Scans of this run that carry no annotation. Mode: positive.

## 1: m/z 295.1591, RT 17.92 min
261.928 = 166, 239.130 = 326, 215.052 = 252, 211.045 = 248, 206.901 = 289,
187.034 = 216, 182.100 = 181, 177.058 = 492, 174.002 = 173, 161.049 = 511,
158.959 = 197, 151.050 = 343, 149.903 = 294, 144.913 = 192, 136.928 = 220,
136.066 = 310, 135.095 = 266, 131.085 = 187, 126.939 = 794, 124.059 = 338,
123.078 = 999, 119.091 = 278, 119.004 = 208, 114.064 = 210, 111.080 = 309,
109.117 = 278, 109.063 = 206, 107.083 = 503

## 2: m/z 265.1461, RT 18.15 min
237.043 = 262, 192.976 = 259, 192.885 = 350, 172.949 = 388, 168.048 = 264,
166.085 = 688, 164.045 = 565, 146.073 = 422, 144.913 = 284, 129.065 = 333,
128.061 = 610, 122.928 = 468, 121.060 = 421, 119.079 = 340, 117.066 = 284,
114.985 = 302, 109.097 = 529, 109.064 = 524, 108.082 = 679, 107.104 = 322,
107.084 = 620, 106.989 = 406, 105.067 = 999, 104.989 = 658, 104.967 = 332,
104.113 = 319, 102.999 = 329, 101.065 = 300

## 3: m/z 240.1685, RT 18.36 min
238.060 = 260, 195.149 = 383, 161.087 = 170, 154.121 = 496, 144.054 = 199,
140.964 = 200, 140.099 = 179, 135.072 = 207, 131.072 = 188, 130.073 = 179,
128.945 = 186, 123.079 = 638, 121.951 = 208, 121.090 = 472, 120.980 = 259,
119.006 = 265, 118.071 = 183, 117.987 = 283, 117.065 = 494, 116.993 = 451,
113.959 = 255, 111.082 = 170, 110.095 = 999, 109.062 = 269, 108.043 = 390,
106.067 = 287, 105.074 = 462, 100.927 = 261

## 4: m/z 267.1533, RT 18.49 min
191.906 = 231, 178.876 = 195, 177.098 = 274, 163.106 = 249, 163.071 = 361,
158.067 = 214, 154.048 = 176, 147.073 = 223, 144.909 = 346, 143.088 = 197,
138.960 = 249, 136.928 = 207, 134.084 = 189, 131.075 = 230, 128.932 = 180,
119.086 = 999, 119.009 = 169, 113.940 = 283, 111.082 = 181, 111.040 = 292,
109.098 = 170, 109.064 = 275, 108.079 = 380, 107.084 = 696, 105.072 = 162,
104.063 = 160, 103.066 = 266, 101.051 = 194

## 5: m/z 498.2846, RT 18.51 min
391.240 = 561, 330.942 = 552, 308.853 = 371, 293.178 = 438, 255.135 = 619,
253.200 = 534, 248.114 = 422, 224.149 = 401, 223.063 = 629, 217.150 = 593,
209.173 = 365, 209.135 = 370, 201.159 = 983, 201.021 = 602, 197.127 = 719,
188.116 = 351, 187.108 = 424, 185.122 = 965, 183.100 = 366, 181.093 = 387,
176.113 = 619, 166.096 = 641, 155.087 = 410, 150.089 = 999, 143.081 = 527,
123.081 = 730, 110.981 = 431, 107.055 = 385

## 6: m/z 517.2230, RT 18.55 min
379.117 = 84, 378.231 = 34, 378.130 = 264, 377.383 = 30, 377.294 = 35,
377.127 = 999, 349.090 = 84, 341.104 = 60, 332.093 = 32, 331.090 = 71,
314.176 = 34, 313.161 = 95, 312.158 = 352, 284.132 = 156, 284.045 = 34

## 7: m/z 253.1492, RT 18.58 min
218.936 = 60, 196.101 = 50, 178.944 = 80, 172.957 = 999, 159.120 = 68,
148.909 = 44, 148.079 = 44, 146.016 = 67, 145.059 = 43, 144.960 = 914,
133.099 = 77, 123.101 = 50, 122.069 = 76, 120.946 = 46, 119.078 = 86,
119.051 = 139, 118.080 = 44, 116.996 = 91, 116.064 = 51, 115.056 = 42,
111.082 = 44, 111.052 = 51, 109.100 = 71, 108.985 = 194, 107.084 = 105,
106.064 = 88, 105.064 = 162, 103.050 = 47

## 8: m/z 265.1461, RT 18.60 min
178.065 = 417, 164.911 = 234, 160.853 = 310, 149.089 = 357, 146.011 = 525,
142.906 = 416, 141.069 = 388, 139.105 = 210, 139.061 = 441, 137.086 = 394,
135.885 = 235, 134.891 = 523, 133.095 = 640, 132.090 = 465, 131.074 = 699,
128.055 = 366, 127.050 = 343, 119.999 = 202, 119.040 = 354, 118.917 = 326,
118.028 = 416, 107.089 = 728, 107.044 = 419, 105.108 = 339, 105.067 = 999,
104.044 = 391, 101.956 = 264, 100.935 = 411

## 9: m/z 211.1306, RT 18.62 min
194.090 = 300, 171.104 = 624, 150.092 = 450, 143.120 = 234, 135.076 = 503,
134.888 = 460, 134.084 = 233, 132.072 = 620, 131.066 = 321, 129.072 = 425,
128.046 = 259, 126.030 = 382, 124.108 = 225, 120.950 = 433, 119.089 = 242,
118.925 = 702, 117.072 = 407, 116.986 = 268, 115.050 = 872, 114.073 = 241,
109.059 = 690, 107.083 = 999, 106.091 = 346, 106.063 = 924, 105.071 = 813,
103.056 = 227, 100.955 = 195, 100.932 = 345

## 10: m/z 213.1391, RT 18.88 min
198.050 = 375, 184.111 = 421, 170.095 = 252, 168.080 = 197, 145.104 = 210,
143.057 = 370, 141.043 = 151, 141.024 = 172, 140.920 = 299, 132.935 = 160,
131.997 = 156, 131.926 = 822, 129.072 = 161, 126.993 = 725, 124.992 = 238,
120.978 = 163, 115.057 = 602, 114.013 = 458, 109.119 = 160, 109.095 = 216,
109.061 = 999, 109.033 = 157, 108.984 = 301, 107.090 = 659, 105.071 = 877,
104.999 = 163, 103.056 = 687, 100.928 = 218

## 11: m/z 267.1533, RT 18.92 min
190.873 = 270, 160.954 = 385, 152.905 = 206, 151.082 = 215, 150.086 = 184,
148.106 = 264, 147.990 = 153, 147.115 = 173, 144.076 = 156, 137.056 = 158,
135.078 = 267, 134.064 = 233, 131.080 = 315, 129.071 = 199, 120.952 = 177,
120.041 = 160, 119.096 = 188, 119.015 = 279, 118.919 = 831, 116.995 = 152,
112.082 = 170, 111.077 = 593, 111.041 = 350, 110.953 = 239, 109.091 = 160,
109.065 = 295, 108.926 = 248, 105.071 = 999

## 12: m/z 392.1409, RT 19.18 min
364.099 = 161, 348.075 = 152, 335.065 = 311, 299.114 = 999, 297.128 = 154,
285.136 = 145, 284.126 = 476, 283.121 = 697, 269.102 = 258, 267.088 = 82,
264.060 = 177, 256.095 = 718, 255.121 = 780, 254.080 = 219, 253.072 = 97,
227.086 = 128, 225.078 = 91, 213.087 = 83, 206.060 = 95, 198.062 = 112,
172.951 = 98, 166.091 = 171, 165.907 = 93, 150.083 = 145, 136.048 = 186,
134.069 = 86, 123.096 = 106, 123.052 = 165

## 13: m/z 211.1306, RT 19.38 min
179.076 = 266, 157.071 = 401, 154.072 = 353, 151.918 = 418, 141.063 = 404,
140.070 = 407, 140.042 = 286, 135.077 = 326, 134.890 = 387, 134.093 = 350,
131.926 = 299, 131.059 = 584, 128.048 = 409, 127.055 = 473, 123.077 = 415,
119.084 = 421, 116.042 = 263, 110.128 = 262, 110.083 = 289, 110.056 = 275,
109.102 = 450, 109.066 = 595, 107.094 = 340, 107.068 = 671, 106.950 = 320,
105.074 = 999, 102.036 = 477, 100.967 = 375

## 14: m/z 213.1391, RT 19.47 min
178.062 = 146, 139.098 = 157, 139.073 = 227, 138.959 = 183, 138.108 = 201,
138.084 = 262, 137.098 = 225, 134.890 = 446, 133.929 = 264, 132.917 = 162,
131.929 = 470, 130.068 = 331, 128.058 = 213, 124.114 = 184, 123.084 = 241,
122.936 = 169, 122.058 = 876, 121.984 = 292, 121.952 = 683, 121.083 = 446,
120.956 = 999, 111.080 = 193, 110.079 = 162, 109.056 = 141, 108.965 = 378,
108.074 = 274, 105.078 = 280, 100.925 = 511

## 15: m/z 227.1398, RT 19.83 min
203.057 = 101, 172.950 = 125, 154.062 = 115, 152.896 = 102, 146.086 = 97,
145.005 = 139, 144.961 = 999, 144.896 = 119, 143.076 = 128, 141.040 = 206,
135.077 = 134, 134.892 = 138, 130.099 = 158, 130.069 = 248, 128.053 = 103,
123.082 = 364, 123.049 = 117, 116.988 = 101, 116.935 = 106, 115.052 = 125,
111.868 = 129, 108.985 = 842, 108.092 = 140, 107.087 = 146, 105.067 = 332,
101.999 = 94, 100.956 = 665, 100.929 = 274

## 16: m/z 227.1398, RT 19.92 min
219.899 = 98, 212.151 = 130, 202.211 = 110, 196.096 = 146, 172.957 = 322,
144.960 = 999, 137.090 = 148, 134.888 = 221, 134.103 = 205, 127.032 = 122,
125.055 = 142, 123.081 = 481, 118.073 = 112, 117.073 = 100, 116.994 = 245,
115.051 = 381, 114.006 = 94, 112.956 = 94, 111.078 = 88, 109.093 = 173,
109.063 = 254, 108.983 = 531, 107.080 = 110, 105.069 = 378, 104.936 = 89,
103.053 = 131, 102.949 = 83, 100.936 = 264

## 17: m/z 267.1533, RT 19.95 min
197.091 = 271, 160.929 = 451, 160.906 = 750, 154.058 = 628, 135.999 = 414,
134.893 = 642, 133.100 = 330, 132.950 = 279, 131.076 = 258, 125.089 = 472,
123.114 = 408, 123.082 = 724, 123.004 = 405, 122.959 = 233, 121.098 = 902,
121.067 = 384, 120.981 = 270, 120.951 = 999, 119.083 = 717, 117.071 = 233,
114.962 = 310, 113.063 = 255, 111.080 = 610, 109.092 = 234, 109.060 = 625,
107.082 = 900, 105.071 = 429, 100.929 = 249

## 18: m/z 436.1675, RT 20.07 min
393.105 = 47, 366.081 = 142, 365.085 = 354, 363.057 = 42, 348.052 = 43,
312.166 = 47, 311.148 = 251, 300.113 = 63, 299.114 = 388, 285.118 = 81,
284.122 = 197, 283.787 = 42, 283.316 = 43, 283.116 = 999, 282.115 = 81,
278.105 = 64, 256.101 = 226, 255.165 = 42, 255.114 = 151, 254.090 = 119,
252.113 = 40, 232.841 = 46, 225.077 = 76, 224.084 = 55, 166.097 = 49,
147.075 = 42, 141.072 = 52, 111.080 = 43

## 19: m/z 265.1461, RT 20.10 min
176.104 = 264, 172.081 = 513, 169.084 = 614, 151.101 = 199, 148.111 = 300,
141.010 = 241, 133.989 = 248, 132.895 = 283, 130.920 = 999, 130.024 = 326,
124.079 = 189, 123.079 = 449, 120.907 = 204, 119.092 = 572, 118.921 = 363,
118.032 = 190, 117.011 = 290, 116.057 = 307, 113.979 = 238, 113.961 = 318,
109.999 = 314, 109.968 = 207, 109.099 = 224, 105.069 = 423, 104.962 = 367,
104.008 = 213, 101.016 = 267, 100.993 = 272

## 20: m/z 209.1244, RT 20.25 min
167.057 = 208, 164.105 = 199, 152.055 = 434, 144.961 = 175, 134.894 = 187,
133.923 = 180, 129.020 = 189, 123.085 = 668, 122.130 = 178, 122.091 = 368,
122.033 = 400, 121.093 = 208, 119.977 = 376, 119.084 = 345, 119.044 = 151,
116.061 = 128, 115.049 = 256, 113.018 = 195, 110.093 = 226, 110.055 = 333,
108.082 = 340, 107.077 = 498, 107.048 = 366, 105.056 = 477, 105.028 = 239,
104.052 = 789, 103.056 = 729, 102.996 = 999

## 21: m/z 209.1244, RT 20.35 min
175.856 = 143, 167.054 = 148, 158.872 = 157, 151.053 = 186, 150.093 = 516,
140.962 = 342, 138.109 = 148, 138.044 = 157, 134.896 = 898, 133.909 = 136,
133.083 = 225, 130.958 = 201, 130.917 = 240, 130.044 = 239, 128.043 = 165,
120.073 = 429, 119.000 = 485, 117.049 = 167, 116.993 = 476, 115.938 = 141,
114.992 = 186, 110.064 = 142, 109.063 = 289, 108.080 = 414, 107.069 = 999,
106.073 = 372, 105.066 = 920, 102.998 = 721

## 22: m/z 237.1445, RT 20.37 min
208.064 = 300, 181.024 = 176, 174.950 = 212, 166.058 = 229, 165.910 = 180,
152.896 = 230, 145.068 = 235, 139.066 = 172, 134.896 = 164, 133.103 = 181,
133.036 = 202, 132.070 = 172, 125.058 = 170, 123.079 = 999, 120.948 = 216,
119.080 = 353, 118.979 = 235, 117.073 = 304, 115.087 = 185, 115.054 = 399,
114.947 = 176, 110.103 = 201, 109.061 = 515, 107.900 = 173, 105.066 = 511,
105.027 = 172, 104.063 = 231, 104.018 = 461

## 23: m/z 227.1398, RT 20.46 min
174.945 = 135, 172.947 = 89, 171.093 = 73, 166.908 = 100, 152.905 = 134,
145.079 = 62, 144.959 = 999, 141.080 = 119, 137.085 = 92, 134.094 = 77,
133.075 = 66, 128.057 = 60, 123.078 = 127, 122.938 = 176, 120.999 = 77,
120.092 = 102, 114.037 = 69, 113.055 = 78, 110.986 = 77, 109.100 = 158,
109.061 = 320, 108.983 = 542, 107.105 = 104, 107.082 = 175, 105.071 = 263,
101.972 = 60, 101.931 = 55, 100.953 = 259

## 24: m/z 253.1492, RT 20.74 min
211.103 = 46, 200.911 = 59, 173.073 = 48, 173.036 = 50, 172.958 = 999,
166.079 = 56, 162.072 = 42, 152.901 = 43, 146.095 = 39, 144.960 = 796,
144.094 = 36, 142.070 = 65, 138.092 = 46, 137.091 = 68, 133.107 = 56,
131.085 = 38, 129.072 = 107, 126.986 = 68, 123.079 = 227, 122.083 = 36,
122.067 = 40, 119.086 = 45, 118.914 = 39, 117.069 = 40, 109.027 = 38,
108.983 = 169, 105.069 = 111, 100.935 = 48

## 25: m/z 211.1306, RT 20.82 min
196.106 = 240, 184.112 = 146, 183.055 = 217, 182.100 = 179, 171.102 = 442,
168.069 = 220, 167.075 = 491, 143.061 = 330, 142.074 = 303, 141.066 = 150,
140.066 = 167, 138.023 = 154, 135.081 = 280, 131.998 = 167, 131.930 = 927,
128.053 = 349, 121.975 = 180, 121.098 = 292, 120.961 = 499, 119.142 = 252,
119.082 = 679, 119.035 = 179, 118.068 = 273, 118.029 = 218, 109.067 = 999,
106.955 = 174, 105.072 = 238, 103.049 = 491

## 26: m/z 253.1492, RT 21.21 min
173.073 = 56, 172.954 = 911, 150.086 = 69, 146.103 = 117, 144.960 = 999,
141.067 = 104, 137.100 = 86, 136.085 = 64, 135.082 = 165, 132.068 = 71,
131.053 = 62, 123.082 = 81, 120.955 = 119, 120.073 = 101, 119.039 = 61,
118.912 = 59, 117.008 = 69, 116.989 = 121, 115.049 = 70, 111.073 = 135,
111.047 = 235, 110.052 = 94, 109.975 = 53, 109.102 = 138, 109.063 = 184,
108.979 = 106, 107.086 = 123, 105.067 = 76

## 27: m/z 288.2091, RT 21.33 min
244.095 = 324, 207.003 = 438, 188.032 = 368, 177.135 = 322, 172.992 = 372,
172.110 = 369, 159.972 = 641, 151.100 = 482, 140.959 = 599, 135.081 = 372,
129.067 = 381, 128.948 = 572, 127.037 = 500, 123.073 = 467, 121.992 = 362,
121.957 = 426, 121.104 = 516, 121.025 = 569, 119.084 = 494, 117.068 = 479,
116.062 = 440, 114.949 = 715, 111.101 = 327, 111.077 = 756, 109.089 = 999,
108.087 = 452, 105.064 = 529, 101.952 = 345

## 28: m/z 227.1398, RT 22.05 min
199.116 = 86, 172.998 = 80, 172.959 = 195, 168.073 = 111, 145.018 = 102,
144.959 = 999, 142.028 = 117, 138.958 = 74, 134.887 = 225, 131.018 = 94,
128.050 = 138, 123.078 = 112, 123.007 = 108, 121.097 = 230, 120.949 = 237,
119.076 = 148, 115.059 = 96, 111.075 = 73, 109.104 = 374, 109.058 = 119,
108.985 = 635, 108.085 = 140, 108.038 = 123, 107.073 = 100, 105.071 = 298,
101.000 = 81, 100.953 = 510, 100.932 = 630

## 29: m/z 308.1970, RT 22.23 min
204.898 = 108, 202.906 = 149, 196.128 = 999, 176.066 = 263, 174.130 = 225,
161.099 = 119, 153.842 = 122, 147.119 = 207, 144.916 = 107, 143.086 = 194,
139.065 = 134, 138.085 = 127, 135.125 = 106, 134.930 = 161, 134.886 = 108,
128.940 = 126, 125.104 = 202, 123.075 = 360, 121.094 = 182, 118.919 = 228,
111.080 = 240, 110.103 = 167, 109.102 = 128, 109.064 = 288, 106.062 = 137,
106.025 = 107, 105.066 = 320, 101.055 = 163

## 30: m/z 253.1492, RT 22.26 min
238.822 = 146, 179.055 = 142, 172.954 = 879, 146.069 = 123, 144.962 = 999,
142.070 = 148, 137.057 = 317, 135.079 = 353, 134.888 = 205, 133.109 = 127,
129.056 = 132, 128.993 = 171, 124.947 = 131, 123.082 = 348, 122.982 = 162,
122.942 = 197, 122.021 = 206, 121.103 = 216, 119.089 = 334, 118.919 = 226,
117.060 = 157, 116.992 = 206, 111.045 = 423, 109.062 = 225, 109.030 = 120,
108.984 = 173, 105.068 = 421, 100.994 = 144

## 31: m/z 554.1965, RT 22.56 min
548.938 = 278, 482.223 = 390, 482.162 = 431, 480.212 = 439, 464.173 = 290,
436.202 = 598, 430.670 = 300, 420.195 = 597, 408.150 = 332, 405.169 = 314,
401.188 = 298, 393.163 = 309, 361.165 = 394, 355.031 = 478, 311.016 = 280,
310.795 = 264, 308.107 = 481, 307.106 = 406, 297.043 = 389, 243.166 = 594,
242.166 = 614, 209.043 = 254, 208.032 = 232, 199.147 = 315, 175.109 = 238,
145.097 = 999, 126.967 = 284, 104.107 = 277

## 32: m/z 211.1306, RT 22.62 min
190.878 = 147, 170.102 = 118, 156.090 = 150, 153.066 = 192, 152.906 = 179,
142.077 = 136, 141.064 = 270, 136.988 = 153, 131.930 = 136, 129.071 = 121,
127.057 = 133, 123.077 = 560, 122.966 = 147, 122.942 = 195, 121.104 = 236,
121.073 = 159, 120.948 = 268, 120.083 = 216, 119.082 = 151, 116.993 = 291,
115.073 = 252, 113.958 = 130, 113.905 = 135, 109.098 = 367, 107.083 = 154,
105.067 = 999, 103.050 = 313, 103.007 = 124

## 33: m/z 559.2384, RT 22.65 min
503.254 = 173, 502.249 = 999, 489.177 = 141, 482.281 = 147, 482.199 = 769,
479.188 = 153, 477.165 = 138, 467.225 = 156, 465.186 = 141, 464.187 = 224,
457.215 = 163, 455.226 = 161, 439.203 = 428, 438.207 = 855, 425.190 = 183,
424.156 = 176, 422.240 = 225, 420.202 = 267, 408.206 = 211, 370.133 = 208,
358.157 = 141, 314.061 = 154, 307.109 = 175, 293.090 = 329, 252.050 = 147,
196.044 = 213, 133.094 = 151, 125.019 = 159

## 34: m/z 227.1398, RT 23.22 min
212.064 = 108, 210.131 = 215, 187.112 = 105, 172.106 = 150, 171.978 = 157,
150.019 = 151, 144.958 = 999, 142.076 = 147, 139.105 = 112, 132.994 = 106,
128.052 = 162, 126.042 = 154, 123.084 = 305, 122.066 = 100, 121.077 = 233,
118.076 = 286, 117.064 = 173, 114.040 = 139, 109.136 = 134, 109.097 = 213,
109.064 = 439, 108.986 = 663, 107.086 = 560, 105.068 = 874, 103.053 = 164,
102.994 = 150, 100.952 = 292, 100.930 = 452

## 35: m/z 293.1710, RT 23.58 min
178.056 = 332, 173.065 = 250, 152.909 = 257, 148.115 = 338, 144.914 = 349,
140.983 = 490, 138.100 = 479, 137.104 = 448, 136.926 = 362, 135.971 = 257,
134.889 = 272, 131.072 = 251, 131.011 = 360, 130.079 = 304, 130.021 = 288,
123.078 = 411, 121.100 = 999, 118.925 = 300, 115.055 = 344, 114.925 = 491,
111.045 = 267, 109.085 = 341, 109.027 = 288, 106.038 = 320, 105.069 = 796,
105.032 = 925, 100.969 = 246, 100.071 = 594

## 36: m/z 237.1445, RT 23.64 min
220.054 = 220, 196.105 = 386, 184.046 = 211, 171.081 = 229, 168.071 = 311,
164.093 = 251, 164.043 = 274, 153.068 = 288, 148.114 = 389, 144.085 = 221,
143.074 = 244, 141.068 = 261, 139.072 = 242, 137.084 = 355, 135.078 = 999,
135.004 = 250, 133.055 = 278, 131.088 = 359, 130.906 = 249, 130.027 = 602,
123.081 = 557, 121.096 = 444, 118.916 = 273, 116.989 = 273, 110.099 = 198,
105.071 = 382, 104.032 = 234, 102.999 = 322

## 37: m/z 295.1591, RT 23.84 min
202.912 = 999, 175.920 = 466, 167.044 = 899, 166.078 = 794, 161.121 = 705,
160.087 = 612, 154.966 = 557, 150.917 = 595, 150.050 = 534, 147.110 = 937,
142.071 = 586, 139.074 = 518, 136.068 = 460, 135.078 = 690, 133.104 = 619,
130.924 = 455, 129.062 = 466, 124.082 = 700, 123.083 = 691, 123.038 = 780,
121.091 = 770, 119.084 = 579, 113.958 = 724, 111.078 = 587, 111.049 = 491,
107.082 = 651, 106.068 = 595, 105.068 = 976

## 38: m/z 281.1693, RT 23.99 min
233.099 = 272, 203.064 = 365, 197.089 = 284, 197.049 = 284, 190.850 = 278,
178.067 = 353, 165.909 = 273, 159.108 = 540, 155.092 = 225, 152.902 = 320,
152.060 = 286, 147.052 = 292, 143.075 = 482, 138.907 = 305, 136.927 = 388,
128.888 = 250, 124.081 = 311, 123.151 = 203, 123.086 = 999, 121.093 = 278,
119.086 = 673, 118.914 = 612, 113.027 = 304, 109.063 = 405, 108.045 = 201,
107.091 = 442, 105.068 = 556, 104.958 = 217

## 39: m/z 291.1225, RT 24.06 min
219.799 = 254, 190.091 = 140, 164.903 = 203, 163.114 = 150, 158.093 = 192,
157.065 = 180, 152.904 = 315, 144.084 = 159, 142.933 = 199, 136.084 = 148,
132.970 = 170, 130.978 = 266, 129.950 = 223, 125.054 = 249, 123.073 = 331,
121.099 = 142, 121.056 = 229, 120.881 = 170, 119.082 = 154, 113.961 = 177,
111.083 = 246, 110.975 = 163, 110.063 = 163, 107.090 = 202, 107.035 = 140,
106.037 = 253, 105.031 = 999, 100.932 = 187

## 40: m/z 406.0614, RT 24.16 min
299.120 = 991, 284.119 = 387, 283.107 = 999, 269.101 = 358, 255.121 = 779,
239.088 = 251, 209.139 = 306, 173.001 = 357, 172.126 = 293, 171.098 = 348,
169.085 = 292, 163.036 = 418, 160.998 = 291, 159.083 = 306, 158.953 = 261,
148.079 = 321, 146.930 = 258, 143.945 = 493, 137.007 = 391, 128.950 = 381,
127.952 = 271, 126.953 = 810, 125.076 = 442, 123.060 = 405, 121.094 = 288,
113.963 = 280, 110.977 = 756, 108.955 = 419

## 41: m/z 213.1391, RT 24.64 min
169.105 = 157, 165.049 = 151, 154.077 = 244, 144.087 = 302, 144.046 = 380,
137.089 = 302, 133.925 = 899, 131.929 = 333, 127.026 = 182, 123.076 = 267,
121.099 = 289, 120.946 = 248, 118.083 = 160, 115.047 = 245, 109.134 = 177,
109.096 = 766, 109.063 = 999, 109.036 = 332, 107.933 = 302, 107.133 = 148,
107.085 = 184, 106.078 = 399, 105.079 = 302, 105.022 = 239, 103.030 = 193,
102.042 = 765, 101.036 = 488, 100.026 = 214

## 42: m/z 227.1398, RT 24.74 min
144.959 = 999, 143.078 = 147, 137.089 = 195, 135.083 = 142, 133.907 = 149,
132.038 = 150, 131.084 = 221, 130.079 = 157, 130.059 = 166, 129.043 = 149,
127.047 = 213, 123.109 = 133, 123.078 = 404, 121.098 = 478, 117.068 = 430,
116.988 = 177, 115.077 = 170, 115.053 = 246, 114.947 = 151, 109.986 = 129,
109.099 = 401, 109.067 = 499, 108.981 = 832, 107.114 = 126, 107.085 = 533,
105.068 = 705, 100.938 = 652, 100.116 = 154

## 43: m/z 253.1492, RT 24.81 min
172.955 = 999, 171.969 = 66, 159.073 = 96, 156.984 = 79, 149.090 = 62,
144.961 = 965, 140.056 = 64, 137.094 = 114, 136.086 = 114, 135.081 = 455,
133.980 = 62, 133.101 = 62, 130.920 = 77, 130.078 = 74, 129.067 = 140,
125.050 = 91, 121.061 = 182, 120.947 = 98, 120.097 = 68, 119.086 = 66,
119.007 = 90, 115.058 = 85, 113.062 = 73, 111.039 = 89, 109.062 = 70,
108.984 = 152, 107.082 = 242, 105.071 = 286

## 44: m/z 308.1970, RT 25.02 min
203.028 = 131, 197.135 = 199, 196.132 = 999, 170.949 = 191, 170.068 = 121,
168.978 = 185, 161.064 = 146, 160.083 = 151, 149.096 = 269, 146.083 = 176,
144.937 = 248, 143.019 = 125, 135.082 = 135, 131.009 = 134, 130.073 = 280,
125.064 = 122, 124.080 = 221, 123.084 = 206, 122.969 = 139, 122.101 = 130,
119.083 = 336, 118.916 = 146, 115.057 = 247, 113.986 = 294, 111.078 = 270,
111.040 = 220, 109.063 = 360, 105.067 = 237

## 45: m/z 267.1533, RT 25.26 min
180.924 = 271, 175.071 = 393, 171.860 = 332, 161.069 = 220, 159.135 = 282,
159.103 = 284, 159.077 = 308, 157.110 = 236, 152.896 = 253, 149.055 = 333,
144.051 = 479, 134.099 = 265, 133.104 = 263, 130.916 = 375, 126.925 = 346,
125.053 = 288, 123.081 = 683, 121.092 = 215, 120.096 = 247, 116.992 = 517,
113.963 = 493, 113.094 = 425, 111.079 = 333, 110.986 = 356, 109.094 = 219,
109.062 = 570, 107.082 = 665, 105.075 = 999

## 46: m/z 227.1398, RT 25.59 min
186.132 = 112, 172.959 = 522, 156.086 = 140, 149.100 = 169, 147.106 = 145,
144.960 = 999, 141.952 = 135, 134.112 = 222, 123.083 = 161, 122.947 = 118,
119.082 = 484, 119.003 = 162, 118.979 = 166, 116.051 = 233, 115.049 = 188,
114.950 = 202, 113.965 = 146, 113.064 = 142, 109.990 = 238, 109.102 = 457,
109.068 = 317, 108.987 = 395, 106.132 = 129, 106.079 = 417, 105.075 = 267,
104.045 = 168, 101.893 = 172, 100.954 = 809

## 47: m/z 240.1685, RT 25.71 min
224.156 = 189, 199.128 = 244, 195.151 = 365, 174.876 = 173, 155.117 = 589,
136.929 = 206, 135.048 = 257, 125.090 = 215, 124.081 = 195, 123.078 = 549,
121.104 = 238, 120.946 = 217, 119.086 = 187, 116.992 = 375, 115.051 = 182,
114.981 = 311, 113.960 = 262, 112.968 = 372, 111.084 = 314, 110.094 = 999,
110.066 = 416, 109.099 = 741, 108.972 = 266, 108.043 = 218, 106.036 = 218,
105.068 = 942, 103.950 = 319, 100.929 = 381

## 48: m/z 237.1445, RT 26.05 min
215.117 = 120, 194.091 = 114, 184.108 = 125, 180.108 = 127, 179.135 = 117,
167.063 = 154, 164.052 = 181, 152.054 = 184, 150.059 = 223, 144.088 = 216,
140.051 = 242, 136.078 = 116, 133.104 = 393, 133.062 = 137, 130.074 = 144,
129.071 = 188, 123.079 = 999, 121.062 = 172, 117.061 = 182, 116.993 = 165,
112.993 = 122, 110.905 = 117, 109.089 = 156, 108.085 = 127, 105.068 = 760,
105.032 = 266, 104.050 = 133, 103.047 = 127

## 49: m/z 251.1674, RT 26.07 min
181.089 = 288, 175.915 = 506, 152.899 = 388, 147.898 = 298, 145.062 = 506,
137.043 = 574, 135.085 = 416, 134.892 = 679, 134.092 = 493, 133.099 = 315,
131.087 = 329, 128.066 = 290, 123.114 = 715, 123.083 = 540, 121.064 = 419,
121.022 = 606, 120.085 = 280, 119.083 = 635, 118.916 = 994, 117.071 = 999,
111.077 = 447, 109.923 = 564, 109.117 = 391, 109.096 = 529, 109.064 = 474,
107.077 = 363, 105.068 = 933, 100.034 = 345

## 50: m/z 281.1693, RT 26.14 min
192.140 = 146, 181.092 = 119, 180.056 = 136, 177.059 = 118, 172.871 = 309,
166.070 = 290, 166.006 = 120, 161.093 = 171, 159.110 = 144, 159.079 = 140,
146.016 = 134, 137.102 = 208, 133.103 = 366, 133.071 = 148, 132.913 = 207,
129.039 = 127, 123.108 = 306, 123.076 = 999, 122.061 = 160, 121.063 = 139,
118.913 = 168, 116.995 = 199, 116.972 = 182, 109.066 = 340, 105.067 = 349,
104.065 = 127, 103.953 = 179, 102.975 = 167

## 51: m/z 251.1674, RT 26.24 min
210.120 = 406, 190.125 = 684, 186.888 = 372, 179.102 = 570, 164.922 = 310,
158.101 = 349, 147.090 = 605, 146.029 = 535, 143.080 = 400, 138.122 = 556,
137.083 = 609, 136.075 = 362, 134.895 = 355, 132.901 = 377, 132.036 = 293,
123.078 = 503, 119.119 = 391, 119.087 = 894, 118.922 = 693, 116.995 = 999,
116.965 = 589, 114.988 = 439, 111.086 = 360, 110.091 = 593, 107.088 = 963,
106.068 = 714, 105.091 = 420, 105.067 = 734

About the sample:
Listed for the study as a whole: rat, mouse
Acquired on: 6530 QTOF/MS
Preparation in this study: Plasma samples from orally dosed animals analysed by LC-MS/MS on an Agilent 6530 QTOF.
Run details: material: plasma
Data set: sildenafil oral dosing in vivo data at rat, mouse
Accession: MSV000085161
